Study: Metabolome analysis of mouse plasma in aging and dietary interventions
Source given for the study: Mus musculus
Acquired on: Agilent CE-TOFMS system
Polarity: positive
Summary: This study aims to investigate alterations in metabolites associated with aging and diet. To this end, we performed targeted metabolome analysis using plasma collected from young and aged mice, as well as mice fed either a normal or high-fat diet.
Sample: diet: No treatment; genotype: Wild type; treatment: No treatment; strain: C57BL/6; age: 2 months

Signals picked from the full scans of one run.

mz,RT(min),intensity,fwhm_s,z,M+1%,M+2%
116.986,38.08,5.1e3,7,-,-,-
75.046,38.08,3.5e3,21,-,-,-
67.380,38.08,2.4e3,7,-,-,-
177.007,38.09,2.7e3,21,-,-,-
165.015,38.09,2.4e3,19,-,-,-
66.470,38.10,5.4e3,7,-,-,-
64.985,38.10,3.0e3,8,-,-,-
197.229,38.10,2.6e3,8,-,-,-
195.028,38.10,2.5e3,7,-,-,-
161.049,38.13,2.7e3,3,-,-,-
153.031,38.14,6.6e3,11,-,-,-
67.238,38.14,2.8e3,7,-,-,-
66.024,38.16,9.0e3,5,-,-,-
67.493,38.16,2.3e3,4,-,-,-
135.024,38.17,3.5e3,7,-,-,-
153.035,38.18,6.7e3,16,-,-,-
67.021,38.18,3.1e3,4,-,-,-
182.033,38.18,3.0e3,35,-,-,-
84.959,38.18,2.8e3,7,-,-,-
297.245,38.19,2.7e3,5,-,-,-
66.973,38.23,3.3e3,8,-,-,-
67.002,38.23,3.0e3,7,-,-,-
385.291,38.24,2.7e3,157,-,-,-
51.106,38.24,2.4e3,107,-,-,-
65.987,38.26,8.7e3,5,-,-,-
66.291,38.26,7.4e3,3,-,-,-
66.230,38.27,8.4e3,11,-,-,-
129.033,38.27,7.2e3,65,-,-,-
251.074,38.27,2.5e3,37,-,-,-
66.512,38.28,5.5e3,8,-,-,-
161.054,38.28,2.9e3,6,-,-,-
66.776,38.29,4.0e3,9,-,-,-
64.016,38.29,2.9e3,5,-,-,-
87.077,38.29,2.3e3,5,-,-,-
68.076,38.30,2.8e3,4,-,-,-
67.394,38.30,2.5e3,6,-,-,-
66.587,38.31,4.7e3,13,-,-,-
125.039,38.31,2.8e3,26,-,-,-
87.081,38.34,2.7e3,13,-,-,-
449.290,38.34,2.2e3,22,-,-,-
67.238,38.35,3.0e3,6,-,-,-
134.039,38.35,2.4e3,38,-,-,-
135.028,38.36,3.0e3,10,-,-,-
457.353,38.36,2.9e3,28,-,-,-
125.035,38.37,2.8e3,12,-,-,-
75.049,38.38,3.5e3,3,-,-,-
161.054,38.38,3.2e3,11,-,-,-
116.986,38.39,4.4e3,5,-,-,-
67.352,38.39,2.4e3,3,-,-,-
107.069,38.40,4.5e3,41,-,-,-
68.018,38.40,4.1e3,13,-,-,-
267.235,38.40,2.2e3,15,-,-,-
66.230,38.41,8.4e3,8,-,-,-
163.002,38.41,3.3e3,9,-,-,-
51.106,38.43,2.4e3,64,-,-,-
425.213,38.45,7.0e3,71,-,-,-
64.979,38.45,2.8e3,4,-,-,-
67.390,38.45,2.6e3,6,-,-,-
116.997,38.46,4.2e3,5,-,-,-
68.076,38.46,2.5e3,5,-,-,-
66.324,38.47,6.4e3,7,-,-,-
66.813,38.47,3.6e3,5,-,-,-
75.045,38.47,3.1e3,101,-,-,-
177.012,38.47,2.2e3,7,-,-,-
66.705,38.53,4.2e3,4,-,-,-
125.039,38.53,2.7e3,49,-,-,-
134.035,38.53,2.2e3,7,-,-,-
116.986,38.54,4.4e3,6,-,-,-
297.239,38.54,2.9e3,42,-,-,-
64.975,38.54,2.6e3,4,-,-,-
165.059,38.55,6.1e3,7,-,-,-
135.024,38.55,3.3e3,9,-,-,-
67.413,38.56,2.6e3,7,-,-,-
66.333,38.57,6.8e3,4,-,-,-
74.136,38.57,2.2e3,8,-,-,-
197.229,38.58,2.2e3,33,-,-,-
165.063,38.63,6.5e3,50,-,-,-
66.230,38.64,8.5e3,8,-,-,-
66.390,38.66,6.3e3,8,-,-,-
68.998,38.66,5.8e3,131,-,-,-
66.804,38.67,3.8e3,11,-,-,-
84.077,38.67,2.2e3,35,-,-,-
311.254,38.68,5.4e3,222,-,-,-
369.301,38.69,4.6e3,20,-,-,-
161.059,38.69,3.0e3,4,-,-,-
165.015,38.69,2.8e3,41,-,-,-
66.663,38.70,4.2e3,5,-,-,-
116.986,38.73,4.4e3,3,-,-,-
425.220,38.75,6.8e3,5,-,-,-
66.695,38.76,4.2e3,7,-,-,-
67.162,38.76,3.4e3,5,-,-,-
97.211,38.78,2.4e3,5,-,-,-
75.080,38.79,6.3e3,71,-,-,-
68.017,38.79,4.4e3,15,-,-,-
64.016,38.80,3.1e3,21,-,-,-
135.024,38.80,3.1e3,7,-,-,-
64.844,38.80,2.2e3,5,-,-,-
97.172,38.81,3.8e3,55,-,-,-
165.008,38.83,2.4e3,7,-,-,-
84.073,38.84,2.2e3,5,-,-,-
